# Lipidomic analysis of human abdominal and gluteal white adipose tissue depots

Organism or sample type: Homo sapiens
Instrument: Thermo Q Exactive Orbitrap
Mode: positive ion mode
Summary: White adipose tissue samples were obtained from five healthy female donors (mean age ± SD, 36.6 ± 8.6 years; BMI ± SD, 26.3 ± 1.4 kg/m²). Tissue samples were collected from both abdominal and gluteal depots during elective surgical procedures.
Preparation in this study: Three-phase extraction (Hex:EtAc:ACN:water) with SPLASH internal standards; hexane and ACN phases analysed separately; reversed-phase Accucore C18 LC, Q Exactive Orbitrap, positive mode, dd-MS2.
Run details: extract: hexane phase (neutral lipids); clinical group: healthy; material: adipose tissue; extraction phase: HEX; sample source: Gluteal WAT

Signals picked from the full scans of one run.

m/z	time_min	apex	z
600.4684	16.41	1.6e5	-
858.6695	16.41	1.4e5	-
809.7057	16.41	1.4e5	-
811.6429	16.41	1.2e5	-
255.2318	16.41	1.1e5	-
798.6608	16.45	1.4e6	1
803.6156	16.45	4.7e5	1
780.6704	16.45	3.2e5	-
294.9393	16.45	3.1e5	-
283.2635	16.45	2.3e5	-
805.6310	16.45	1.7e5	-
910.8054	16.50	3.2e5	-
331.0024	16.50	2.5e5	-
857.7141	16.50	2.1e5	-
268.2121	16.50	1.3e5	-
313.2375	16.50	1.2e5	-
364.3425	16.50	1.0e5	-
342.3730	16.50	1.0e5	-
956.7916	16.54	2.5e5	1
634.8769	16.54	2.2e5	-
853.7666	16.54	2.0e5	-
863.6740	16.54	1.4e5	-
843.6474	16.59	1.1e6	1
327.0783	16.59	8.1e5	-
785.5941	16.59	5.3e5	-
881.7190	16.59	5.1e5	-
859.6211	16.59	2.5e5	-
365.1059	16.59	2.2e5	-
762.5889	16.59	2.1e5	-
311.9294	16.59	1.6e5	-
651.8673	16.59	1.4e5	-
490.8695	16.59	1.3e5	-
388.3422	16.59	1.3e5	-
370.1289	16.59	1.2e5	-
476.3291	16.59	1.2e5	-
640.5871	16.59	1.1e5	-
843.7270	16.63	1.2e6	-
656.6316	16.63	5.5e5	-
832.7022	16.63	4.5e5	1
447.9046	16.63	3.7e5	-
930.8141	16.63	3.7e5	1
855.7438	16.63	2.8e5	-
515.8925	16.63	2.3e5	-
439.1509	16.63	1.6e5	-
573.8508	16.63	1.5e5	-
837.6602	16.63	1.5e5	-
655.3356	16.63	1.2e5	-
869.6629	16.68	1.1e6	1
885.6370	16.68	3.2e5	1
855.7041	16.68	2.8e5	-
556.8607	16.68	2.5e5	-
890.7245	16.73	9.7e5	1
430.9144	16.73	8.9e5	-
279.1594	16.73	8.4e5	-
895.6796	16.73	5.0e5	1
902.7798	16.73	4.4e5	1
540.4696	16.73	4.2e5	1
833.6059	16.73	4.0e5	1
907.7358	16.73	3.3e5	-
851.7516	16.73	2.8e5	-
362.9266	16.77	7.8e5	-
329.0054	16.77	7.0e5	-
352.8979	16.77	3.9e5	-
745.5747	16.77	3.7e5	1
488.8733	16.77	3.3e5	-
505.8642	16.77	1.8e5	-
493.1229	16.77	1.5e5	-
703.5851	16.81	7.8e5	1
327.0084	16.81	7.1e5	-
420.8855	16.81	4.9e5	-
498.9020	16.81	4.6e5	-
797.6067	16.81	3.5e5	1
565.6033	16.81	2.2e5	-
415.2728	16.81	1.3e5	-
351.0993	16.81	1.3e5	-
302.1444	16.81	1.1e5	-
536.4382	16.86	1.2e6	1
369.1254	16.86	5.3e5	-
259.1327	16.86	1.6e5	-
309.2057	16.86	1.4e5	-
650.6452	16.91	8.0e5	1
732.6169	16.91	6.5e5	-
672.6271	16.91	4.9e5	1
737.5743	16.91	4.7e5	-
771.5901	16.91	3.8e5	1
314.1471	16.91	1.8e5	-
831.6476	16.91	1.7e5	-
1054.2974	16.95	1.1e6	1
856.7037	16.95	2.4e5	-
439.3147	16.95	1.3e5	-
388.2544	16.95	1.2e5	-
275.2582	16.95	1.2e5	-
861.6367	17.00	1.3e6	1
913.7226	17.00	6.3e5	1
921.6949	17.00	4.6e5	1
945.7511	17.00	3.1e5	-
738.6243	17.00	2.3e5	-
328.0817	17.00	1.9e5	-
280.1627	17.00	1.6e5	-
830.6855	17.00	1.6e5	-
879.8203	17.00	1.2e5	-
626.2362	17.00	1.2e5	-
916.7403	17.04	1.1e6	1
913.6670	17.04	1.0e6	1
887.6527	17.04	8.9e5	1
885.6932	17.04	4.7e5	-
744.6540	17.04	2.6e5	-
823.6228	17.04	2.4e5	-
936.8117	17.04	1.5e5	-
256.9623	17.04	1.2e5	-
412.8532	17.04	1.1e5	-
833.6629	17.09	6.7e5	1
876.7645	17.09	6.4e5	1
883.7754	17.09	3.1e5	-
887.7082	17.09	3.0e5	-
273.1852	17.09	1.4e5	-
370.1285	17.09	1.1e5	-
807.6478	17.13	1.2e6	1
947.7098	17.13	4.4e5	1
566.8896	17.13	3.4e5	-
270.9780	17.13	2.0e5	-
942.7543	17.18	1.4e6	1
937.7241	17.18	9.9e5	1
843.7115	17.18	9.7e5	1
908.7905	17.18	6.2e5	1
852.7084	17.18	3.7e5	1
859.6771	17.18	3.3e5	-
941.7985	17.18	2.7e5	-
850.7498	17.22	6.0e5	-
902.8176	17.22	5.8e5	-
857.7620	17.22	3.8e5	-
882.7664	17.22	1.8e5	-
702.8643	17.22	1.5e5	-
521.4572	17.27	1.4e6	1
768.6906	17.27	1.1e6	-
547.4725	17.27	7.2e5	1
854.6079	17.27	5.0e5	1
801.5748	17.27	3.0e5	-
827.5894	17.27	2.9e5	-
905.6088	17.27	2.5e5	-
973.5940	17.27	2.0e5	-
493.4253	17.31	1.4e6	1
911.7098	17.31	1.3e6	1
573.4886	17.31	5.5e5	-
828.5924	17.31	3.9e5	-
343.2956	17.31	2.9e5	-
251.2007	17.31	2.7e5	-
863.6340	17.36	1.3e6	1
808.7026	17.36	1.2e6	1
519.4411	17.36	1.2e6	1
738.7298	17.36	1.0e6	-
465.3941	17.36	9.3e5	1
549.4886	17.36	7.7e5	1
880.6290	17.36	5.9e5	1
738.7165	17.36	5.8e5	-
858.7176	17.36	5.7e5	-
940.7965	17.36	3.9e5	-
934.8056	17.36	3.8e5	1
601.5197	17.36	3.7e5	-
782.6878	17.36	3.6e5	1
853.6070	17.36	3.4e5	-
738.7495	17.36	3.3e5	-
908.7371	17.36	2.3e5	-
379.2524	17.36	1.7e5	-
764.6191	17.40	9.1e5	-
495.4415	17.40	9.1e5	-
545.4581	17.40	5.2e5	1
821.7294	17.40	4.5e5	-
764.7702	17.40	4.3e5	-
773.6652	17.40	4.1e5	-
795.7098	17.40	3.0e5	-
957.6380	17.40	2.7e5	-
999.6083	17.40	2.5e5	-
637.3057	17.40	2.0e5	-
584.4738	17.40	2.0e5	-
816.6441	17.44	1.3e6	1
467.4101	17.44	1.2e6	1
930.8126	17.44	9.0e5	1
733.5745	17.44	8.6e5	1
880.7372	17.44	8.0e5	-
439.3788	17.44	6.8e5	1
575.5042	17.44	6.1e5	1
931.6210	17.44	3.8e5	-
686.2017	17.44	2.3e5	-
824.6710	17.49	9.8e5	-
491.4098	17.49	8.0e5	1
523.4725	17.49	4.6e5	-
936.7680	17.49	2.9e5	-
816.5810	17.49	2.8e5	-
935.7656	17.49	2.4e5	-
710.5955	17.49	1.8e5	-
949.7822	17.49	1.6e5	-
285.2425	17.49	1.5e5	-
932.8283	17.53	1.2e6	1
889.6497	17.53	1.1e6	-
916.7420	17.53	8.6e5	1
263.2370	17.53	1.8e5	-
968.7706	17.57	1.3e6	1
880.7929	17.57	6.8e5	1
916.6754	17.57	6.3e5	-
